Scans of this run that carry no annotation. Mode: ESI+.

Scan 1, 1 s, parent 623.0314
393.9681 ... 22, 413.9764 ... 16, 415.9703 ... 14, 455.9876 ... 20, 475.9933 ... 23, 477.9885 ... 41, 540.0062 ... 97, 541.0106 ... 15, 558.0177 ... 33, 623.0323 ... 100

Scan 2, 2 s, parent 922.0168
305.9906 ... 3, 356.8609 ... 3, 446.9503 ... 3, 677.9672 ... 3, 789.9731 ... 4, 922.0144 ... 100

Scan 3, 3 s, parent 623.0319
393.9678 ... 21, 413.9761 ... 15, 415.9702 ... 14, 455.9878 ... 21, 475.9940 ... 24, 477.9885 ... 33, 540.0048 ... 96, 541.0051 ... 12, 558.0154 ... 35, 623.0321 ... 100

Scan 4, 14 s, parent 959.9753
104.1056 ... 13, 221.0194 ... 50, 226.9552 ... 20, 236.9971 ... 9, 242.9185 ... 18, 258.8900 ... 11, 280.0890 ... 100, 281.0952 ... 24, 296.0142 ... 10, 296.0651 ... 78

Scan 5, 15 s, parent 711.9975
104.1053 ... 19, 221.0175 ... 48, 226.9494 ... 18, 232.8965 ... 8, 236.9940 ... 10, 242.9252 ... 13, 280.0885 ... 100, 281.0981 ... 13, 296.0630 ... 39, 297.0690 ... 6

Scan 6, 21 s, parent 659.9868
104.1025 ... 20, 164.0243 ... 9, 221.0176 ... 59, 236.9724 ... 11, 258.1052 ... 9, 280.0243 ... 8, 280.0927 ... 100, 281.0954 ... 17, 296.0673 ... 35, 411.0700 ... 9

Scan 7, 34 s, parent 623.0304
331.9514 ... 22, 393.9702 ... 28, 413.9732 ... 15, 415.9730 ... 19, 455.9838 ... 19, 475.9969 ... 28, 477.9902 ... 39, 540.0027 ... 100, 558.0173 ... 37, 623.0330 ... 98

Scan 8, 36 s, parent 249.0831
120.0786 ... 100, 129.0999 ... 8, 132.0416 ... 14, 133.0499 ... 7, 136.0578 ... 56, 158.0556 ... 17, 159.0708 ... 8, 166.0854 ... 8, 181.1001 ... 8, 185.0630 ... 7

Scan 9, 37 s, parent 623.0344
393.9716 ... 26, 413.9738 ... 17, 415.9699 ... 15, 455.9813 ... 15, 475.9897 ... 24, 477.9909 ... 48, 540.0055 ... 93, 541.0111 ... 14, 558.0143 ... 34, 623.0322 ... 100

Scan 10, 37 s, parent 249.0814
103.0538 ... 14, 120.0545 ... 11, 120.0785 ... 100, 121.0823 ... 7, 136.0595 ... 46, 137.0412 ... 9, 141.1010 ... 8, 157.0761 ... 6, 166.0854 ... 17, 201.0870 ... 7

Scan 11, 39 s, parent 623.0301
393.9710 ... 22, 413.9787 ... 16, 415.9746 ... 15, 455.9864 ... 18, 475.9928 ... 27, 477.9893 ... 43, 540.0056 ... 100, 541.0095 ... 15, 558.0207 ... 42, 623.0346 ... 97

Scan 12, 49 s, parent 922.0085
112.0522 ... 6, 223.0589 ... 7, 258.1152 ... 9, 280.0517 ... 7, 280.0892 ... 14, 359.1242 ... 5, 602.2150 ... 8, 678.9732 ... 5, 789.9919 ... 11, 922.0125 ... 100

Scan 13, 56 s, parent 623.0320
331.9523 ... 14, 393.9707 ... 25, 413.9751 ... 14, 415.9742 ... 15, 455.9846 ... 23, 475.9925 ... 23, 477.9873 ... 47, 540.0061 ... 100, 558.0179 ... 35, 623.0316 ... 97

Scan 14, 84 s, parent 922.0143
117.0680 ... 4, 300.0455 ... 4, 318.0784 ... 4, 553.1028 ... 5, 922.0081 ... 100

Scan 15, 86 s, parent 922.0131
217.0813 ... 3, 262.0000 ... 3, 283.1225 ... 4, 430.2364 ... 3, 489.1509 ... 3, 490.0395 ... 3, 528.2430 ... 4, 632.2469 ... 3, 922.0148 ... 100

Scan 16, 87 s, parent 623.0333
331.9508 ... 15, 393.9665 ... 24, 413.9780 ... 16, 415.9713 ... 13, 455.9878 ... 21, 475.9912 ... 22, 477.9895 ... 39, 540.0058 ... 100, 558.0159 ... 28, 623.0325 ... 84

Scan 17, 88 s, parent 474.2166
117.0616 ... 13, 145.0603 ... 30, 157.0537 ... 18, 169.1316 ... 9, 193.0832 ... 21, 197.1262 ... 100, 198.1320 ... 14, 214.0852 ... 20, 225.1215 ... 26, 232.0901 ... 19

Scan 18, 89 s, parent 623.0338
393.9677 ... 20, 413.9755 ... 14, 415.9703 ... 16, 455.9800 ... 16, 475.9953 ... 25, 477.9895 ... 39, 540.0059 ... 97, 541.0087 ... 13, 558.0165 ... 30, 623.0316 ... 100

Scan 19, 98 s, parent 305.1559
107.0487 ... 8, 123.0426 ... 7, 124.0913 ... 7, 158.0611 ... 7, 169.1288 ... 7, 240.1030 ... 6, 245.1278 ... 10, 249.0775 ... 7, 261.1377 ... 7, 305.1559 ... 100

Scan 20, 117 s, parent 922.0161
362.1972 ... 4, 622.2571 ... 4, 714.1154 ... 4, 922.0215 ... 100

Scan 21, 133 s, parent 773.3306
173.0907 ... 34, 302.0988 ... 55, 431.1422 ... 30, 474.1875 ... 18, 484.1681 ... 25, 485.1920 ... 20, 502.1767 ... 100, 503.1820 ... 27, 601.2452 ... 63, 602.2460 ... 27

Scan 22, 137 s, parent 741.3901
175.1148 ... 9, 187.1093 ... 7, 227.1221 ... 7, 255.1456 ... 18, 272.1727 ... 8, 297.1618 ... 11, 342.1757 ... 17, 355.2002 ... 12, 694.2933 ... 7, 741.3935 ... 100

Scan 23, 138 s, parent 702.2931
187.0700 ... 34, 302.0660 ... 24, 302.0979 ... 65, 371.1231 ... 33, 399.1163 ... 35, 417.1237 ... 28, 470.1501 ... 23, 488.1623 ... 100, 559.2385 ... 23, 587.2353 ... 35

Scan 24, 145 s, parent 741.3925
187.1077 ... 5, 255.1432 ... 26, 272.1681 ... 6, 342.1791 ... 11, 355.1957 ... 5, 383.1987 ... 6, 402.1072 ... 6, 470.2232 ... 7, 694.3002 ... 6, 741.3870 ... 100

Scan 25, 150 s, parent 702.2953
302.0975 ... 76, 371.1203 ... 55, 399.1116 ... 58, 417.1242 ... 63, 460.1709 ... 30, 470.1543 ... 36, 488.1611 ... 100, 489.1685 ... 33, 559.2321 ... 39, 587.2324 ... 49

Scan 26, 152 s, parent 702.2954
302.0955 ... 62, 371.1167 ... 47, 399.1143 ... 59, 417.1276 ... 64, 460.1654 ... 33, 470.1520 ... 32, 471.1719 ... 31, 488.1626 ... 100, 559.2350 ... 27, 587.2307 ... 42

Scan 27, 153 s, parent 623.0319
331.9550 ... 19, 393.9688 ... 22, 413.9775 ... 18, 415.9760 ... 16, 455.9869 ... 20, 475.9913 ... 22, 477.9896 ... 42, 540.0049 ... 97, 558.0170 ... 37, 623.0331 ... 100

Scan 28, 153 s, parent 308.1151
95.0822 ... 16, 109.1018 ... 25, 122.0621 ... 11, 123.0817 ... 40, 124.0805 ... 9, 126.0201 ... 39, 130.0624 ... 14, 137.0937 ... 100, 165.0883 ... 55, 262.1051 ... 19

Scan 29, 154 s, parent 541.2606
181.0947 ... 39, 200.1334 ... 26, 201.1217 ... 84, 207.0978 ... 29, 208.1024 ... 14, 209.0912 ... 62, 229.1493 ... 13, 323.1317 ... 100, 324.1278 ... 18, 409.2046 ... 16

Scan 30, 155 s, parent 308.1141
95.0825 ... 8, 109.1002 ... 16, 123.0774 ... 37, 126.0192 ... 35, 137.0930 ... 100, 138.0970 ... 11, 141.0904 ... 11, 165.0890 ... 61, 166.0879 ... 8, 262.1036 ... 14

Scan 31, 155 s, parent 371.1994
157.0981 ... 15, 157.1335 ... 26, 171.0736 ... 13, 175.1189 ... 49, 193.0646 ... 15, 255.1430 ... 29, 256.1469 ... 13, 272.1669 ... 28, 342.1610 ... 18, 359.2022 ... 100

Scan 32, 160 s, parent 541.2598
181.0967 ... 29, 183.1084 ... 8, 200.1384 ... 14, 201.1253 ... 19, 207.0987 ... 20, 208.1090 ... 12, 209.0903 ... 36, 211.1071 ... 8, 323.1325 ... 100, 324.1264 ... 18

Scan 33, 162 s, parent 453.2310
120.0777 ... 10, 160.0380 ... 10, 168.0367 ... 10, 168.0660 ... 27, 175.1111 ... 7, 187.1056 ... 100, 188.1100 ... 10, 211.1395 ... 7, 221.1340 ... 7, 239.1384 ... 17

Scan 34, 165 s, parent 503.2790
145.0599 ... 23, 175.1176 ... 16, 187.0726 ... 25, 201.1213 ... 29, 215.1386 ... 55, 229.1191 ... 23, 229.1528 ... 100, 230.1554 ... 15, 243.1355 ... 39, 372.1724 ... 20

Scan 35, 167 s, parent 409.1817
103.0518 ... 13, 136.0697 ... 14, 169.0906 ... 13, 195.0846 ... 16, 197.1300 ... 13, 211.1362 ... 20, 249.1159 ... 14, 311.1377 ... 16, 407.1827 ... 32, 409.1819 ... 100

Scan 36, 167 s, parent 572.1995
147.1127 ... 12, 156.0808 ... 10, 187.1059 ... 26, 211.1279 ... 10, 215.1335 ... 13, 229.1567 ... 19, 255.1030 ... 9, 287.1000 ... 16, 347.1222 ... 100, 348.1132 ... 12

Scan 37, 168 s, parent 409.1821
120.0782 ... 19, 136.0769 ... 17, 167.0904 ... 17, 201.0803 ... 14, 207.1140 ... 16, 213.0645 ... 20, 215.1408 ... 16, 271.1113 ... 14, 349.1870 ... 41, 407.1879 ... 100

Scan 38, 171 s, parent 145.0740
98.0994 ... 3, 101.0335 ... 4, 104.0463 ... 7, 105.0482 ... 3, 118.0599 ... 6, 122.0186 ... 3, 128.0488 ... 71, 129.0285 ... 5, 129.0462 ... 10, 145.0749 ... 100

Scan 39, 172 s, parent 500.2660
112.0771 ... 16, 132.1026 ... 14, 136.0774 ... 15, 143.1116 ... 25, 171.1041 ... 15, 181.0894 ... 13, 185.0836 ... 15, 213.0851 ... 19, 215.1382 ... 100, 253.1178 ... 14

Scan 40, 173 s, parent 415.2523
120.0805 ... 12, 133.0823 ... 100, 134.0822 ... 8, 158.1126 ... 9, 177.1089 ... 30, 187.1037 ... 10, 197.0952 ... 9, 201.0583 ... 8, 211.1428 ... 20, 315.0603 ... 12

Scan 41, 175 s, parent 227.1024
161.0622 ... 51, 163.0265 ... 29, 166.0507 ... 42, 181.0378 ... 54, 183.0730 ... 29, 189.0413 ... 25, 205.0864 ... 45, 207.0519 ... 100, 225.0592 ... 26, 227.1012 ... 43

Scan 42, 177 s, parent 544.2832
181.0969 ... 15, 187.1031 ... 16, 197.1253 ... 17, 199.0715 ... 16, 203.1019 ... 30, 215.1373 ... 21, 216.0968 ... 100, 217.1089 ... 20, 231.0974 ... 35, 329.1805 ... 66

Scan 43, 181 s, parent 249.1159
161.0633 ... 24, 163.0257 ... 14, 181.0371 ... 24, 183.0782 ... 25, 189.0417 ... 16, 205.0896 ... 39, 207.0533 ... 55, 227.1028 ... 65, 233.0681 ... 33, 249.1163 ... 100

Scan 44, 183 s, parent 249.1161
161.0632 ... 50, 163.0267 ... 20, 181.0381 ... 37, 183.0768 ... 29, 205.0904 ... 44, 207.0526 ... 97, 215.0193 ... 20, 227.1028 ... 74, 233.0683 ... 43, 249.1162 ... 100

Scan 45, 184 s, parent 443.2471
120.0748 ... 11, 147.1099 ... 9, 183.1128 ... 11, 185.0909 ... 12, 199.1785 ... 8, 201.1229 ... 10, 215.1376 ... 100, 216.1385 ... 11, 237.1606 ... 8, 260.1935 ... 7

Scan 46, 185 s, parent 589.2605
157.0979 ... 12, 185.0944 ... 13, 212.0998 ... 15, 240.1009 ... 28, 263.0933 ... 12, 263.1374 ... 100, 264.1366 ... 12, 327.1341 ... 11, 350.1736 ... 13, 361.1532 ... 12

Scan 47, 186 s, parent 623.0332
393.9707 ... 21, 413.9745 ... 16, 415.9744 ... 15, 455.9855 ... 21, 475.9904 ... 24, 477.9881 ... 38, 540.0055 ... 100, 541.0051 ... 13, 558.0167 ... 33, 623.0325 ... 93

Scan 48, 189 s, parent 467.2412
126.0201 ... 65, 135.1132 ... 21, 144.0998 ... 18, 153.1257 ... 44, 217.1421 ... 48, 255.1573 ... 18, 288.1246 ... 25, 342.2262 ... 100, 343.2276 ... 19, 467.2399 ... 67

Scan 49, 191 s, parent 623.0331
331.9554 ... 13, 393.9709 ... 20, 413.9762 ... 14, 415.9676 ... 15, 455.9881 ... 18, 475.9919 ... 24, 477.9869 ... 36, 540.0073 ... 95, 558.0170 ... 36, 623.0338 ... 100

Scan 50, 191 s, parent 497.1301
362.1253 ... 13, 371.1349 ... 6, 372.1134 ... 29, 389.1414 ... 29, 390.1237 ... 100, 391.1287 ... 22, 392.1140 ... 9, 408.1346 ... 11, 413.1405 ... 7, 497.1311 ... 69

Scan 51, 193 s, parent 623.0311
331.9534 ... 14, 393.9686 ... 22, 413.9798 ... 12, 415.9741 ... 14, 455.9886 ... 19, 475.9931 ... 28, 477.9891 ... 40, 540.0068 ... 100, 558.0167 ... 30, 623.0324 ... 97

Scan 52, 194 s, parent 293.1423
110.0667 ... 20, 137.0473 ... 22, 175.1173 ... 52, 207.0544 ... 37, 233.0672 ... 29, 251.0791 ... 75, 271.1311 ... 33, 272.1709 ... 100, 277.0977 ... 55, 293.1432 ... 73

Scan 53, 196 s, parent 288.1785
120.0752 ... 19, 129.1010 ... 20, 130.0638 ... 38, 158.0625 ... 60, 160.0791 ... 28, 175.1165 ... 20, 186.0724 ... 100, 241.1329 ... 44, 252.1519 ... 17, 270.1718 ... 89

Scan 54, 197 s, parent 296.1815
120.0819 ... 12, 133.0829 ... 100, 142.0875 ... 12, 173.1306 ... 8, 175.1090 ... 10, 177.1086 ... 45, 197.1081 ... 12, 218.1199 ... 10, 239.1430 ... 12, 262.1045 ... 8

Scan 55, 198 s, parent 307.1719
116.0689 ... 37, 128.0534 ... 37, 133.0827 ... 94, 174.0540 ... 46, 177.1098 ... 100, 185.0954 ... 25, 199.0919 ... 25, 217.0919 ... 24, 245.0984 ... 30, 288.1194 ... 27

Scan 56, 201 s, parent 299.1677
110.0590 ... 34, 112.0877 ... 37, 138.0556 ... 36, 141.1019 ... 27, 167.0789 ... 24, 197.1018 ... 100, 197.1656 ... 25, 214.1327 ... 23, 229.1562 ... 52, 239.0767 ... 27

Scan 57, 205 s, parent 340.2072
110.0705 ... 11, 111.0711 ... 8, 124.0757 ... 9, 126.0227 ... 10, 133.0844 ... 100, 134.0895 ... 14, 177.1121 ... 42, 212.1019 ... 11, 221.1260 ... 9, 239.1517 ... 11

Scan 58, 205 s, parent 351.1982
133.0831 ... 100, 149.0379 ... 18, 177.1101 ... 73, 193.0661 ... 52, 219.0816 ... 24, 221.1336 ... 21, 263.1087 ... 33, 283.1768 ... 13, 307.1347 ... 17, 349.1541 ... 13

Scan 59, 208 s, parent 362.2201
102.0626 ... 10, 120.0796 ... 7, 129.0993 ... 7, 133.0851 ... 100, 141.1002 ... 8, 177.1122 ... 18, 213.0964 ... 7, 215.1361 ... 12, 228.1083 ... 7, 239.1425 ... 10

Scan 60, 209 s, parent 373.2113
133.0844 ... 100, 152.0640 ... 20, 177.1113 ... 58, 193.0613 ... 13, 194.0774 ... 50, 195.0807 ... 12, 215.1355 ... 15, 221.1388 ... 20, 239.1462 ... 10, 283.1752 ... 13

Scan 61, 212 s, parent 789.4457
133.0840 ... 1, 789.4471 ... 100

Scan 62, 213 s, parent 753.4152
229.1532 ... 86, 230.1549 ... 10, 240.0968 ... 36, 311.1339 ... 26, 384.1870 ... 9, 394.1704 ... 100, 395.1724 ... 20, 412.1804 ... 39, 413.1805 ... 8, 507.2538 ... 20

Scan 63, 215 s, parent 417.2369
129.1003 ... 20, 130.0861 ... 17, 133.0842 ... 100, 177.1082 ... 92, 199.0827 ... 17, 210.1510 ... 31, 215.1355 ... 21, 283.1658 ... 26, 326.1913 ... 26, 402.1452 ... 17

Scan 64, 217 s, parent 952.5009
203.1001 ... 31, 282.1084 ... 10, 300.1190 ... 56, 301.1207 ... 7, 318.1296 ... 12, 338.2042 ... 15, 423.2971 ... 11, 451.2856 ... 11, 502.2128 ... 100, 503.2147 ... 24

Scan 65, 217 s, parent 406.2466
120.0821 ... 17, 121.0851 ... 14, 126.0204 ... 17, 175.1181 ... 21, 185.1297 ... 16, 187.1368 ... 14, 264.1943 ... 100, 265.1917 ... 14, 282.2039 ... 90, 283.2126 ... 20

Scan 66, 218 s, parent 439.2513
129.1019 ... 22, 133.0841 ... 100, 134.0864 ... 14, 177.1101 ... 57, 215.1418 ... 13, 221.1385 ... 25, 229.1540 ... 26, 283.1717 ... 25, 287.1371 ... 15, 437.2233 ... 28

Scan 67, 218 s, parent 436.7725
110.0691 ... 17, 133.0849 ... 100, 160.0405 ... 62, 177.1100 ... 47, 211.1464 ... 25, 221.1375 ... 21, 229.1531 ... 35, 239.1454 ... 19, 287.1478 ... 17, 326.2113 ... 24

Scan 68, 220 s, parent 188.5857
106.0407 ... 36, 145.0549 ... 57, 145.0776 ... 49, 162.0263 ... 36, 164.0368 ... 33, 173.0741 ... 100

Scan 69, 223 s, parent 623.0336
393.9691 ... 22, 413.9758 ... 13, 415.9739 ... 15, 455.9874 ... 19, 475.9933 ... 21, 477.9889 ... 40, 540.0068 ... 93, 541.0103 ... 14, 558.0167 ... 33, 623.0322 ... 100

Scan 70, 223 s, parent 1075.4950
229.1534 ... 24, 300.1151 ... 17, 462.2666 ... 17, 463.2719 ... 11, 520.2432 ... 11, 528.2646 ... 100, 529.2644 ... 33, 548.2380 ... 28, 847.3534 ... 11, 1075.5038 ... 13

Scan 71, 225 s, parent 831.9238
183.1468 ... 11, 215.1382 ... 100, 216.1435 ... 15, 343.1967 ... 6, 353.1458 ... 7, 438.2323 ... 16, 462.2665 ... 15, 466.2248 ... 22, 467.2338 ... 7, 537.2650 ... 14

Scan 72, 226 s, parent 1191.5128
462.2651 ... 100, 463.2715 ... 39, 480.2760 ... 74, 481.2753 ... 23, 498.2870 ... 73, 499.2846 ... 21, 516.2945 ... 25, 1013.5902 ... 11, 1031.5906 ... 24, 1032.5969 ... 16

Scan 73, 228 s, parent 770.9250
335.2348 ... 24, 460.2507 ... 32, 464.2822 ... 11, 478.2625 ... 65, 479.2631 ... 18, 496.2704 ... 100, 497.2789 ... 34, 498.2692 ... 9, 514.2850 ... 39, 515.2858 ... 13

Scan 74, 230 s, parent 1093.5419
460.2502 ... 54, 462.2645 ... 71, 464.2816 ... 87, 465.2844 ... 21, 478.2602 ... 100, 479.2643 ... 32, 480.2744 ... 44, 482.2910 ... 28, 496.2707 ... 57, 514.2809 ... 45

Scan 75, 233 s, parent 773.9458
337.2503 ... 15, 462.2654 ... 100, 463.2688 ... 29, 464.2660 ... 9, 480.2758 ... 43, 481.2797 ... 13, 482.2776 ... 4, 498.2863 ... 28, 499.2904 ... 8, 516.2976 ... 11

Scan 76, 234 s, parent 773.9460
337.2503 ... 15, 338.2536 ... 4, 462.2655 ... 100, 463.2691 ... 30, 464.2678 ... 8, 480.2758 ... 42, 481.2797 ... 12, 498.2870 ... 29, 499.2908 ... 8, 516.2969 ... 11

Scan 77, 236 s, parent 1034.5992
337.2501 ... 12, 462.2654 ... 100, 463.2684 ... 32, 464.2665 ... 9, 480.2757 ... 48, 481.2791 ... 15, 498.2862 ... 33, 499.2898 ... 10, 516.2962 ... 12, 1031.5923 ... 9

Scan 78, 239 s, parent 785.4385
337.2502 ... 18, 462.2635 ... 100, 463.2697 ... 25, 464.2672 ... 11, 480.2762 ... 30, 498.2854 ... 23, 520.2689 ... 17, 538.2798 ... 92, 539.2810 ... 29, 540.2846 ... 12

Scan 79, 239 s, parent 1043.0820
462.2656 ... 78, 463.2709 ... 21, 480.2783 ... 70, 498.2859 ... 79, 499.2906 ... 28, 516.2979 ... 46, 538.2811 ... 100, 539.2829 ... 29, 1031.5916 ... 48, 1032.5923 ... 31

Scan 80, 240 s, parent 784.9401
337.2518 ... 20, 413.2667 ... 11, 462.2655 ... 100, 463.2714 ... 35, 480.2766 ... 40, 481.2786 ... 15, 498.2887 ... 24, 520.2698 ... 26, 538.2805 ... 92, 539.2832 ... 29

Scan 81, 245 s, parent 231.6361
126.0191 ... 100, 143.0861 ... 13, 145.0982 ... 17, 157.0963 ... 10, 159.1204 ... 14, 197.1349 ... 9, 199.1484 ... 11, 201.1589 ... 15, 213.1584 ... 13, 224.1485 ... 9

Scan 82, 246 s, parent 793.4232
337.2517 ... 21, 462.2654 ... 100, 463.2707 ... 40, 464.2714 ... 10, 480.2775 ... 37, 481.2841 ... 10, 498.2901 ... 18, 500.2174 ... 12, 538.2808 ... 18, 554.2404 ... 9

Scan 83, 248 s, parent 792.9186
337.2513 ... 18, 462.2635 ... 100, 463.2702 ... 30, 464.2767 ... 8, 480.2768 ... 28, 481.2801 ... 7, 498.2865 ... 14, 500.2143 ... 14, 538.2816 ... 17, 554.2443 ... 8

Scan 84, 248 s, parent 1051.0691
462.2670 ... 100, 463.2693 ... 35, 480.2704 ... 81, 481.2825 ... 22, 498.2891 ... 89, 499.2914 ... 29, 516.2974 ... 61, 538.2792 ... 95, 539.2833 ... 28, 1031.5945 ... 35

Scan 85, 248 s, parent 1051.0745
462.2648 ... 98, 463.2638 ... 22, 480.2777 ... 72, 481.2734 ... 28, 498.2879 ... 85, 499.2940 ... 19, 516.2984 ... 43, 538.2791 ... 100, 539.2781 ... 26, 1031.5962 ... 25

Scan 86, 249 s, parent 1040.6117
462.2672 ... 88, 463.2722 ... 24, 480.2765 ... 62, 498.2885 ... 85, 499.2928 ... 26, 516.2950 ... 50, 538.2809 ... 100, 539.2838 ... 27, 1031.5919 ... 59, 1032.5992 ... 28

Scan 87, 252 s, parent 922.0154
215.1312 ... 7, 337.2379 ... 9, 338.2591 ... 8, 462.2692 ... 48, 463.2644 ... 17, 464.2769 ... 7, 480.2729 ... 8, 481.2825 ... 7, 790.0041 ... 6, 922.0132 ... 100

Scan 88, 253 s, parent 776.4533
337.2502 ... 16, 338.2536 ... 4, 462.2651 ... 100, 463.2685 ... 31, 464.2661 ... 11, 480.2762 ... 40, 481.2796 ... 13, 498.2866 ... 26, 499.2897 ... 8, 516.2993 ... 10

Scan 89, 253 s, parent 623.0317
331.9528 ... 14, 393.9711 ... 22, 413.9777 ... 17, 415.9722 ... 14, 455.9876 ... 18, 475.9943 ... 24, 477.9880 ... 40, 540.0059 ... 100, 558.0168 ... 31, 623.0323 ... 99

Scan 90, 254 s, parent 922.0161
215.1372 ... 9, 227.1409 ... 4, 319.2392 ... 5, 337.2482 ... 8, 462.2072 ... 8, 462.2632 ... 37, 463.2733 ... 14, 480.2734 ... 10, 538.2778 ... 5, 922.0120 ... 100

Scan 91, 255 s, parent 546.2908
126.0191 ... 6, 148.0022 ... 4, 169.1321 ... 4, 191.0806 ... 13, 215.1362 ... 100, 216.1384 ... 13, 337.2415 ... 4, 462.2701 ... 5, 463.2650 ... 5, 516.1900 ... 6

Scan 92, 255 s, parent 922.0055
215.1356 ... 5, 320.2369 ... 5, 337.2469 ... 18, 462.2656 ... 45, 463.2639 ... 13, 464.2685 ... 7, 480.2856 ... 13, 481.2701 ... 5, 554.2419 ... 6, 922.0187 ... 100

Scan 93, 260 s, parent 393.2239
119.0823 ... 19, 131.0773 ... 15, 133.1028 ... 12, 143.0834 ... 13, 149.0208 ... 47, 171.1222 ... 14, 189.0895 ... 13, 391.1667 ... 13, 391.2080 ... 42, 393.2235 ... 100

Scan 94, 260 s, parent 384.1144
109.0634 ... 4, 131.0849 ... 5, 155.0724 ... 4, 264.0503 ... 5, 279.0150 ... 12, 279.0711 ... 100, 280.0792 ... 15, 356.1876 ... 4, 382.2640 ... 4, 384.1161 ... 6

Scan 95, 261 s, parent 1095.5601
215.1347 ... 13, 462.2666 ... 100, 463.2630 ... 30, 464.2811 ... 26, 480.2767 ... 66, 481.2766 ... 17, 498.2879 ... 53, 516.2998 ... 19, 538.2747 ... 11, 560.2630 ... 16

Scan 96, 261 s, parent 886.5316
227.1436 ... 9, 337.2512 ... 25, 462.2662 ... 100, 463.2677 ... 22, 464.2641 ... 12, 480.2734 ... 20, 498.2817 ... 11, 516.2335 ... 14, 520.2666 ... 9, 538.2839 ... 10

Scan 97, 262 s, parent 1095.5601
462.2646 ... 81, 463.2690 ... 24, 464.2743 ... 21, 480.2747 ... 61, 481.2731 ... 25, 498.2875 ... 100, 499.2883 ... 33, 516.3032 ... 58, 560.2610 ... 24, 1015.5991 ... 21

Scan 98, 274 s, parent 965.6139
337.2514 ... 21, 412.2823 ... 100, 413.2860 ... 29, 430.2930 ... 65, 431.2977 ... 16, 448.3024 ... 19, 462.2667 ... 6, 464.2794 ... 32, 465.2828 ... 10, 466.3151 ... 23

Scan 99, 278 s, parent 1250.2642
464.2795 ... 100, 465.2855 ... 32, 466.2791 ... 11, 482.2921 ... 81, 483.2958 ... 19, 500.3017 ... 40, 501.3054 ... 14, 999.6021 ... 58, 1000.6035 ... 35, 1001.5952 ... 14

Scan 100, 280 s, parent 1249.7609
464.2801 ... 100, 465.2856 ... 29, 482.2861 ... 63, 483.3017 ... 19, 500.3028 ... 38, 501.3060 ... 17, 508.3076 ... 16, 526.3171 ... 17, 999.6026 ... 51, 1000.6208 ... 17

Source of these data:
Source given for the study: animalia
Acquired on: maXis
Preparation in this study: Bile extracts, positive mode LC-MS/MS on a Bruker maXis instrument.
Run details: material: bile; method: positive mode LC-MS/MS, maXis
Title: Bile Extracts from over 1600 animals Positive mode
